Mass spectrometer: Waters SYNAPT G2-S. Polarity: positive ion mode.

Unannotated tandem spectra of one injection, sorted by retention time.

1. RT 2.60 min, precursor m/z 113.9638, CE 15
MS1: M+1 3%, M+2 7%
55.0138 : 10000, 88.8842 : 9297, 95.1059 : 7412, 61.9011 : 7241, 93.1162 : 6895,
90.1124 : 6714, 69.0900 : 6377, 84.0323 : 6206, 67.9789 : 5840, 70.9533 : 5347,
55.9100 : 5171, 105.1058 : 5171, 51.0333 : 5132, 90.0170 : 4656, 103.8806 : 4482,
103.8702 : 4138, 66.9164 : 4109, 97.1231 : 3621, 90.8675 : 3447, 80.9592 : 3413,
100.8782 : 3276, 106.1311 : 3103, 72.0269 : 3098, 88.9935 : 2759, 53.0378 : 2413,
89.0873 : 2413

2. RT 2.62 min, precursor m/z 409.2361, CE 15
195.8447 : 10000, 168.9196 : 9585, 322.1887 : 9585, 395.2280 : 9375, 333.1286 : 8540,
264.9113 : 7710, 269.0984 : 7500, 205.0339 : 6460, 219.9389 : 6250, 230.0054 : 6040,
210.7540 : 6035, 392.2519 : 5835, 93.0462 : 5625, 175.0182 : 5415, 263.8064 : 5415,
199.1093 : 5210, 280.7599 : 5000, 283.7993 : 5000, 313.2715 : 5000, 373.9141 : 5000,
221.8130 : 4792, 253.0285 : 4792, 343.1901 : 4792, 349.7633 : 4792, 268.1355 : 4583,
288.7588 : 4167, 369.9112 : 4167, 382.1878 : 4167

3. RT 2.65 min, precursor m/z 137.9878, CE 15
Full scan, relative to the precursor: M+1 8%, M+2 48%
88.9666 : 10000, 93.9691 : 8628, 130.9873 : 8237, 113.8873 : 7451, 117.8497 : 7256,
60.9931 : 7061, 85.0293 : 6665, 111.1226 : 6274, 72.0363 : 5884, 127.8702 : 5488,
135.1003 : 5488, 84.0348 : 5098, 117.8378 : 5039, 55.9341 : 4902, 58.0692 : 4902,
99.9260 : 4902, 102.0401 : 4902, 127.8523 : 4707, 96.9596 : 4509, 98.9604 : 4509,
97.1103 : 4502, 104.1144 : 4314, 130.0386 : 4314, 55.8899 : 3921, 100.9546 : 3921,
121.9885 : 3921, 129.0137 : 3921, 71.9305 : 3823

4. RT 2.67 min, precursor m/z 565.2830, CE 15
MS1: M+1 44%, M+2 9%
565.2795 : 10000, 425.3294 : 2140, 423.3104 : 1038, 405.0506 : 1017, 380.2930 : 932,
534.1223 : 890, 308.0320 : 784, 504.0576 : 742, 341.3056 : 699, 446.6906 : 699,
184.9570 : 678, 500.3003 : 657, 137.1360 : 655, 355.0768 : 635, 421.8730 : 593,
428.7824 : 551, 417.1504 : 530, 424.3085 : 530, 519.0286 : 530, 104.1068 : 508,
191.0436 : 508, 159.0639 : 487, 347.7408 : 487, 509.1137 : 487, 438.3570 : 466,
459.6912 : 445, 316.0348 : 424, 466.1874 : 424

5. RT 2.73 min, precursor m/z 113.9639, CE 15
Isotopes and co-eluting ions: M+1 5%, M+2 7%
73.8746 : 10000, 111.9514 : 9185, 69.0426 : 7896, 73.0787 : 7754, 98.0698 : 7549,
88.9274 : 6938, 67.0623 : 6733, 109.9370 : 6724, 65.0503 : 6528, 59.9224 : 5703,
57.9927 : 5508, 72.9069 : 5508, 95.8859 : 5508, 51.9398 : 5459, 59.0883 : 4897,
73.0022 : 4490, 98.9097 : 4285, 106.9512 : 4285, 57.9668 : 4082, 64.9641 : 3877,
57.9820 : 3469, 86.1117 : 3469, 105.1157 : 3469, 52.9082 : 3062, 78.0116 : 3062,
107.0212 : 3062, 72.9172 : 2856, 96.8939 : 2856

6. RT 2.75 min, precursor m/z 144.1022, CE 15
144.1036 : 10000, 102.9540 : 7827, 104.5419 : 3755

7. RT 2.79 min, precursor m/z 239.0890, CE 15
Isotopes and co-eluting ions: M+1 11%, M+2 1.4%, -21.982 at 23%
138.0461 : 10000, 176.9410 : 8569, 229.9787 : 8569, 181.8649 : 8394, 130.0635 : 8037,
169.0429 : 8037, 193.8135 : 7856, 95.8588 : 7500, 185.8323 : 6963, 123.1103 : 6787,
123.1458 : 6787, 205.2100 : 6787, 82.0294 : 6250, 136.8191 : 6250, 183.0375 : 6250,
212.9535 : 6250, 190.1356 : 5713, 206.9440 : 5713, 136.8984 : 5537, 193.1250 : 5537,
189.9300 : 5332, 51.9823 : 5181, 156.8678 : 5181, 160.9585 : 5181, 239.0896 : 4822,
56.9158 : 4766, 66.0869 : 4644, 101.9704 : 4644

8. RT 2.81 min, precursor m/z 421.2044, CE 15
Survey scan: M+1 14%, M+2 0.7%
421.2041 : 10000, 142.9776 : 406, 115.9582 : 385, 282.8170 : 345, 351.1753 : 315,
293.7792 : 304, 320.7740 : 294, 409.0563 : 294, 314.2743 : 284, 321.2137 : 284,
154.9796 : 264, 160.9887 : 264, 377.1967 : 264, 313.8173 : 244, 380.9109 : 244,
304.3497 : 233, 167.0360 : 223, 369.2000 : 223, 244.7896 : 213, 254.0044 : 213,
391.9179 : 213, 271.8638 : 203, 346.8139 : 203, 364.0374 : 203, 232.9144 : 193,
250.0880 : 193, 267.1027 : 193, 122.0962 : 183

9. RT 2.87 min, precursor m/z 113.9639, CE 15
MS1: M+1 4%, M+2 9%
92.0228 : 10000, 58.9624 : 7104, 100.9969 : 4736, 74.0986 : 4473, 77.9013 : 4062,
54.0143 : 3948, 76.9712 : 3948, 95.9927 : 3948, 84.9369 : 3684, 87.9144 : 3684,
69.0578 : 3552, 108.0889 : 3289, 70.9922 : 3027, 93.0244 : 3027, 87.9471 : 2896,
85.0978 : 2764, 53.9382 : 2632, 67.9245 : 2632, 83.9719 : 2583, 54.0635 : 2500,
102.9325 : 2500, 76.8861 : 2454, 69.0520 : 2236, 54.0019 : 2106, 81.9494 : 2106,
65.0107 : 1974, 83.0339 : 1974, 97.9611 : 1974

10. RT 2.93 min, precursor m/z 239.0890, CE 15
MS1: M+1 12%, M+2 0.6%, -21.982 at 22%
239.0888 : 10000, 229.0947 : 7939, 182.9031 : 7354, 102.8630 : 7207, 228.9509 : 7207,
222.9098 : 6616, 209.1676 : 6323, 206.9563 : 5884, 235.9914 : 5884, 191.1434 : 5586,
155.9879 : 5439, 233.8429 : 5293, 119.0521 : 5146, 132.9054 : 5146, 68.0833 : 5000,
122.0944 : 5000, 151.1419 : 5000, 121.9192 : 4854, 205.0735 : 4558, 168.0819 : 4412,
54.9577 : 4402, 204.0846 : 4265, 171.0761 : 3970, 119.8422 : 3823, 152.1313 : 3823,
178.1169 : 3823, 178.8820 : 3823, 229.1113 : 3823

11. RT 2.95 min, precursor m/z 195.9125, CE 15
136.0454 : 10000, 113.9629 : 9688, 85.9470 : 4324, 124.9038 : 4229, 148.9083 : 4055

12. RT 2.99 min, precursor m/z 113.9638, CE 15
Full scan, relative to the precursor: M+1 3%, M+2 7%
112.0175 : 10000, 100.0318 : 5000, 68.9359 : 4250, 94.8990 : 3501, 72.0545 : 3000,
69.9408 : 2917, 80.8844 : 2917, 92.0722 : 2917, 106.9512 : 2749, 89.9914 : 2583,
92.9718 : 2417, 105.9005 : 2167, 113.9627 : 2084, 78.9358 : 2000, 68.9537 : 1985,
58.0515 : 1917, 93.9299 : 1917, 53.0784 : 1833, 82.9924 : 1833, 75.8920 : 1750,
110.9811 : 1666, 81.9267 : 1500, 91.0974 : 1333, 98.0394 : 1250
